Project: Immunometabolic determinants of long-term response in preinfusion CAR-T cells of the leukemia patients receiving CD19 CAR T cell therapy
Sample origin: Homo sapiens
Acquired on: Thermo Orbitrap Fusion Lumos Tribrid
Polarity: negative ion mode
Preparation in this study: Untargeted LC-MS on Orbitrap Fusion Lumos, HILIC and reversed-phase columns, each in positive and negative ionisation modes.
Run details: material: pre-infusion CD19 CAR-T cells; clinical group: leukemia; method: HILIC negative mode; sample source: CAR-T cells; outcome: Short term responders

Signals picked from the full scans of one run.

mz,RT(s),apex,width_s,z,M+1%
208.934,46,1.1e5,2,-,-
321.210,46,1.0e5,3,-,-
116.010,46,8.9e4,47,-,-
134.865,46,8.8e4,4,-,-
136.942,46,5.8e4,50,-,-
351.221,46,5.8e4,4,-,-
158.947,46,3.9e4,9,-,-
156.005,46,3.6e4,51,-,-
364.141,46,3.4e4,2,-,-
116.924,46,3.4e4,5,-,-
197.021,46,3.0e4,8,-,-
90.010,46,2.8e4,6,-,-
337.205,47,2.7e5,3,1,16
287.979,47,9.3e4,13,-,-
295.175,47,4.6e4,3,-,-
202.055,47,1.3e5,4,-,-
113.994,47,1.3e5,2,-,-
187.007,47,1.1e5,4,-,-
136.863,47,3.3e4,5,-,-
202.061,48,2.9e5,8,-,-
465.304,48,2.2e5,4,1,33
255.197,48,3.5e4,51,-,-
112.988,48,2.1e5,2,-,-
168.989,48,1.2e5,4,-,-
155.874,48,1.2e5,3,-,-
197.808,48,1.1e5,8,-,-
89.814,48,6.6e4,19,-,-
277.148,48,6.4e4,4,-,-
212.979,48,6.3e4,3,-,-
96.960,48,5.8e4,5,-,-
191.108,48,5.7e4,51,-,-
251.132,48,5.6e4,3,-,-
199.806,48,5.5e4,8,-,-
268.963,48,4.9e4,33,-,-
255.124,48,2.8e4,6,-,-
341.966,49,1.2e5,7,-,-
381.231,49,1.1e5,4,-,-
112.990,49,7.3e4,7,-,-
307.158,49,3.0e4,3,-,-
698.287,49,1.5e5,5,1,34
671.269,49,1.3e5,6,-,-
213.149,49,7.0e4,53,-,-
400.623,49,6.0e4,6,-,-
127.076,49,3.3e4,3,-,-
100.004,50,2.9e5,16,-,-
485.069,50,1.9e5,3,1,27
116.010,50,8.1e4,10,-,-
228.980,50,6.0e4,52,-,-
116.934,50,3.0e5,4,-,-
195.811,50,7.9e4,8,-,-
637.175,50,6.4e4,3,-,-
222.077,50,3.9e4,5,-,-
459.327,50,3.3e4,3,-,-
241.144,50,3.2e4,49,-,-
278.987,50,3.0e4,4,-,-
405.265,51,1.3e5,3,-,-
149.010,51,7.1e4,4,-,-
443.248,51,5.0e4,3,-,-
447.064,51,4.8e4,4,-,-
169.026,51,2.9e4,15,-,-
202.037,52,9.2e4,3,-,-
583.187,52,8.1e4,3,-,-
287.975,52,7.7e4,15,-,-
225.007,52,5.9e4,4,-,-
311.975,52,4.9e4,3,-,-
473.305,52,3.6e4,3,-,-
134.895,52,3.1e5,2,-,-
136.892,52,1.1e5,3,-,-
93.001,52,8.3e4,3,-,-
373.045,52,7.9e4,4,-,-
74.991,52,6.2e4,2,-,-
184.061,52,2.9e4,51,-,-
91.022,53,2.3e5,3,-,-
297.047,53,1.9e5,8,-,-
369.051,53,1.3e5,2,-,-
241.108,53,5.8e4,40,-,-
217.012,53,4.1e4,51,-,-
216.854,53,3.8e4,3,-,-
127.004,53,3.6e4,10,-,-
329.047,53,3.5e4,2,-,-
135.895,53,3.5e4,2,-,-
213.077,53,3.2e4,15,-,-
182.989,53,3.1e5,59,-,-
116.934,53,2.6e5,3,-,-
265.075,53,9.4e4,53,-,-
112.991,53,5.6e4,7,-,-
352.213,53,2.8e4,6,-,-
224.028,54,3.1e5,3,-,-
241.056,54,2.8e5,2,-,-
225.025,54,2.6e5,2,-,-
91.030,54,2.0e5,10,-,-
187.007,54,1.8e5,8,-,-
311.202,54,1.7e5,6,-,-
227.973,54,1.5e5,79,-,-
215.014,54,1.2e5,47,-,-
79.957,54,4.4e4,6,-,-
289.992,54,2.7e5,260,1,27
173.958,54,1.3e5,3,-,-
202.129,54,8.2e4,9,-,-
72.000,54,3.5e4,8,-,-
397.226,55,2.9e5,6,1,20
391.358,55,2.7e5,3,1,33
261.126,55,2.2e5,4,-,-
499.295,55,2.1e5,4,-,-
400.122,55,2.0e5,5,-,-
400.307,55,2.0e5,4,-,-
165.019,55,2.0e5,7,-,-
413.343,55,1.9e5,2,-,-
526.261,55,1.9e5,3,-,-
399.625,55,1.9e5,9,-,-
441.253,55,1.8e5,5,-,-
125.900,55,1.6e5,5,-,-
147.947,55,1.3e5,6,-,-
81.972,55,1.3e5,6,-,-
183.004,55,9.4e4,7,-,-
149.945,55,8.8e4,5,-,-
196.025,55,8.7e4,3,-,-
127.897,55,6.5e4,5,-,-
81.297,55,6.5e4,3,-,-
71.014,55,5.0e4,9,-,-
335.296,56,3.1e5,2,-,-
498.229,56,2.5e5,3,-,-
372.276,56,1.7e5,4,-,-
355.264,56,1.5e5,3,-,-
304.065,56,1.2e5,4,-,-
319.265,56,1.1e5,3,-,-
485.280,56,1.0e5,3,-,-
81.296,56,7.8e4,4,-,-
246.113,56,2.5e5,5,-,-
269.248,56,2.3e5,4,-,-
265.636,56,2.2e5,3,-,-
295.264,56,1.7e5,3,-,-
289.087,56,1.6e5,4,-,-
667.534,56,1.5e5,3,-,-
403.195,56,1.4e5,3,-,-
77.792,56,1.2e5,4,-,-
239.129,56,1.2e5,9,-,-
197.028,56,1.2e5,6,-,-
77.793,56,9.5e4,4,-,-
669.165,56,9.2e4,3,-,-
184.938,56,9.1e4,6,-,-
173.045,56,6.2e4,12,-,-
71.999,56,3.5e4,33,-,-
201.071,57,3.0e5,5,1,14
385.046,57,2.8e5,4,1,37
337.184,57,2.4e5,4,-,-
361.260,57,1.8e5,2,-,-
413.197,57,1.6e5,5,-,-
131.035,57,1.3e5,19,-,-
161.011,57,1.1e5,4,-,-
135.971,57,1.1e5,7,-,-
133.002,57,1.0e5,4,-,-
148.907,57,9.4e4,20,-,-
127.077,57,8.6e4,8,-,-
74.289,57,7.6e4,3,-,-
293.143,57,2.0e5,3,-,-
126.020,57,1.8e5,6,-,-
321.174,57,1.2e5,4,-,-
199.008,57,1.0e5,9,-,-
295.137,58,3.0e5,3,-,-
277.217,58,1.7e5,4,-,-
307.158,58,1.2e5,2,-,-
269.122,58,1.2e5,2,-,-
364.286,58,1.1e5,5,-,-
187.098,58,8.9e4,8,-,-
289.074,58,5.8e4,2,-,-
299.202,59,2.0e5,3,-,-
305.215,59,1.9e5,2,-,-
288.076,59,1.8e5,2,-,-
152.035,59,1.3e5,5,-,-
239.202,59,1.2e5,3,-,-
241.217,59,1.1e5,3,-,-
236.096,59,1.1e5,2,-,-
141.937,59,5.8e4,4,-,-
118.927,59,3.0e5,8,-,-
195.045,59,2.9e5,60,-,-
653.302,59,2.0e5,2,-,-
227.201,59,1.7e5,3,-,-
178.881,59,1.5e5,3,-,-
388.021,59,1.0e5,4,-,-
126.905,59,8.0e4,6,-,-
168.030,59,6.9e4,5,-,-
162.903,59,6.2e4,2,-,-
403.270,59,5.3e4,3,-,-
249.153,60,3.1e5,2,-,-
295.228,60,2.5e5,2,-,-
263.950,60,2.3e5,2,-,-
311.223,60,1.4e5,3,-,-
255.197,60,1.4e5,3,-,-
319.229,60,1.3e5,4,-,-
151.040,60,1.3e5,3,-,-
106.041,60,1.3e5,2,-,-
225.062,60,1.3e5,3,-,-
196.025,60,1.2e5,3,-,-
169.087,60,8.7e4,30,-,-
157.123,60,7.8e4,5,-,-
199.171,60,5.8e4,4,-,-
181.087,60,5.3e4,5,-,-
369.301,60,5.2e4,3,-,-
243.160,60,2.8e5,3,-,-
144.045,60,2.5e5,3,-,-
213.149,60,2.5e5,3,-,-
98.025,60,2.1e5,61,-,-
355.168,60,1.9e5,3,-,-
313.238,60,1.8e5,3,-,-
199.135,60,1.5e5,3,-,-
404.015,60,1.5e5,2,-,-
241.108,60,1.5e5,3,-,-
285.207,60,1.4e5,2,-,-
224.028,60,1.4e5,3,-,-
229.144,60,1.4e5,5,-,-
239.094,60,1.4e5,3,-,-
199.098,60,1.4e5,4,-,-
211.134,60,1.3e5,3,-,-
283.191,60,1.3e5,3,-,-
227.165,60,1.3e5,2,-,-
241.181,60,1.2e5,3,-,-
271.191,60,1.1e5,3,-,-
257.139,60,1.1e5,3,-,-
225.007,60,1.1e5,3,-,-
227.129,60,1.1e5,3,-,-
241.039,60,1.1e5,3,-,-
241.144,60,1.1e5,3,-,-
257.176,60,1.1e5,3,-,-
257.212,60,9.3e4,2,-,-
285.243,60,8.8e4,2,-,-
317.160,60,8.8e4,3,-,-
352.213,60,8.8e4,2,-,-
215.129,60,8.7e4,4,-,-
253.145,60,8.7e4,3,-,-
226.181,60,8.6e4,3,-,-
335.223,60,8.4e4,2,-,-
195.139,60,8.4e4,3,-,-
149.061,60,8.1e4,4,-,-
327.254,60,7.8e4,2,-,-
225.113,60,7.4e4,2,-,-
257.103,60,7.3e4,4,-,-
341.270,60,6.6e4,3,-,-
209.155,60,6.4e4,3,-,-
111.045,60,6.2e4,16,-,-
109.041,60,5.8e4,22,-,-
299.026,60,5.7e4,3,-,-
87.045,60,5.0e4,13,-,-
327.218,60,5.0e4,2,-,-
165.056,60,4.5e4,5,-,-
373.045,60,4.4e4,3,-,-
185.046,60,4.4e4,17,-,-
115.076,60,4.1e4,57,-,-
143.108,60,3.5e4,19,-,-
143.071,61,2.7e5,20,-,-
157.087,61,2.3e5,12,-,-
220.147,61,2.3e5,3,-,-
185.118,61,1.6e5,4,-,-
291.989,61,1.6e5,2,-,-
256.192,61,1.5e5,2,-,-
99.045,61,1.4e5,4,-,-
185.082,61,1.4e5,5,-,-
491.359,61,1.4e5,3,-,-
270.207,61,1.3e5,3,-,-
405.286,61,1.3e5,2,-,-
155.071,61,1.2e5,5,-,-
214.144,61,1.2e5,4,-,-
113.061,61,1.2e5,4,-,-
113.024,61,1.1e5,20,-,-
444.333,61,1.1e5,3,-,-
215.092,61,1.0e5,5,-,-
267.090,61,1.0e5,5,-,-
173.118,61,1.0e5,4,-,-
211.098,61,9.8e4,4,-,-
187.134,61,9.4e4,3,-,-
254.176,61,9.0e4,3,-,-
145.087,61,8.7e4,13,-,-
201.114,61,8.4e4,3,-,-
183.103,61,7.8e4,5,-,-
259.119,61,7.5e4,7,-,-
201.077,61,7.1e4,15,-,-
255.088,61,6.7e4,4,-,-
112.040,61,5.8e4,34,-,-
315.254,61,5.8e4,3,-,-
315.181,61,5.1e4,3,-,-
315.145,61,4.9e4,3,-,-
773.534,61,4.8e4,3,-,-
329.161,61,4.5e4,6,-,-
139.040,61,4.5e4,15,-,-
217.108,61,4.4e4,4,-,-
195.103,61,4.1e4,4,-,-
139.077,61,4.1e4,4,-,-
301.129,61,3.7e4,3,-,-
747.519,61,2.0e5,3,-,-
748.526,61,1.7e5,3,1,38
766.540,61,1.3e5,3,1,46
159.103,61,7.4e4,5,-,-
765.528,61,4.5e4,2,-,-
357.192,61,4.1e4,4,-,-
146.908,62,2.2e5,20,-,-
695.312,62,2.2e5,2,1,37
221.131,62,1.6e5,3,-,-
234.976,62,1.4e5,3,-,-
722.514,62,1.4e5,3,1,50
155.874,62,1.4e5,6,-,-
265.075,62,1.3e5,6,-,-
746.513,62,8.6e4,3,-,-
447.134,62,8.2e4,4,-,-
157.872,62,7.6e4,6,-,-
738.509,62,6.7e4,2,-,-
742.540,62,6.7e4,3,-,-
236.971,62,6.4e4,3,-,-
744.556,62,5.8e4,3,-,-
103.015,62,5.3e4,14,-,-
97.029,62,4.5e4,19,-,-
273.098,62,4.1e4,3,-,-
157.901,62,3.7e4,2,-,-
341.966,62,2.9e5,10,1,17
708.446,62,8.7e4,2,-,-
714.509,62,3.5e4,3,-,-
78.959,62,3.1e4,17,-,-
127.897,62,3.1e4,8,-,-
132.923,63,3.0e5,5,-,-
761.582,63,2.7e5,4,1,43
154.099,63,1.4e5,11,-,-
228.980,63,7.2e4,14,-,-
759.566,63,6.4e4,3,-,-
733.551,63,5.8e4,3,-,-
432.954,63,5.0e4,12,-,-
171.078,63,4.9e4,11,-,-
242.960,63,3.5e4,5,-,-
474.964,64,6.6e4,25,-,-
123.009,64,4.0e4,21,-,-
153.869,65,7.6e4,7,-,-
348.974,65,7.3e4,7,-,-
131.071,65,6.7e4,22,-,-
271.963,65,3.0e4,5,-,-
134.036,65,2.7e4,15,-,-
265.947,65,7.8e4,12,-,-
135.895,65,6.4e4,7,-,-
155.866,65,4.9e4,6,-,-
100.004,66,3.1e5,14,-,-
88.015,66,4.1e4,5,-,-
197.808,66,3.5e4,5,-,-
163.040,66,3.3e4,15,-,-
105.038,66,2.9e4,11,-,-
297.959,66,2.8e4,20,-,-
97.041,67,5.6e4,94,-,-
100.937,67,5.6e4,10,-,-
155.009,67,3.9e4,84,-,-
142.020,67,3.9e4,12,-,-
155.035,67,3.0e4,15,-,-
127.051,67,2.9e4,14,-,-
101.934,67,3.0e5,6,-,-
142.944,67,1.3e5,12,-,-
268.963,67,1.1e5,10,-,-
239.032,67,8.6e4,12,-,-
200.860,67,7.0e4,7,-,-
85.006,67,3.8e4,5,-,-
156.991,67,3.6e4,13,-,-
85.007,67,3.4e4,4,-,-
130.947,67,3.3e4,4,-,-
110.036,67,2.6e4,41,-,-
202.061,68,2.7e5,6,-,-
263.950,68,2.2e5,12,1,12
136.892,68,2.0e5,7,-,-
116.921,68,1.6e5,12,-,-
116.934,68,1.5e5,7,-,-
244.976,68,1.0e5,14,-,-
174.934,68,9.4e4,122,-,-
212.911,68,8.2e4,6,-,-
120.020,68,5.6e4,18,-,-
100.926,68,4.5e4,8,-,-
126.056,68,4.1e4,13,-,-
288.975,68,3.8e4,59,-,-
82.041,68,3.6e4,16,-,-
268.130,68,3.3e4,13,-,-
204.972,68,2.8e4,13,-,-
111.020,68,3.0e5,43,-,-
202.057,68,2.2e5,3,-,-
242.103,68,7.0e4,19,-,-
257.819,68,3.0e4,4,-,-
230.870,68,2.7e4,5,-,-
268.942,68,2.6e4,10,-,-
113.926,69,7.0e4,13,-,-
157.062,69,2.8e4,19,-,-
289.087,69,1.3e5,3,-,-
133.924,69,6.1e4,12,-,-
108.996,69,5.7e4,11,-,-
144.067,69,5.1e4,15,-,-
224.093,69,4.1e4,16,-,-
117.919,69,3.8e4,11,-,-
94.995,69,3.8e4,32,-,-
72.009,69,3.3e4,88,-,-
131.944,70,2.6e5,11,1,8
98.939,70,1.3e5,12,-,-
128.950,70,1.0e5,11,-,-
136.991,70,9.6e4,25,-,-
102.932,70,9.2e4,11,-,-
202.472,70,8.2e4,9,-,-
132.943,70,6.8e4,10,-,-
425.124,70,6.0e4,31,-,-
398.124,70,4.9e4,33,-,-
121.014,70,4.3e4,12,-,-
257.939,70,3.5e4,19,-,-
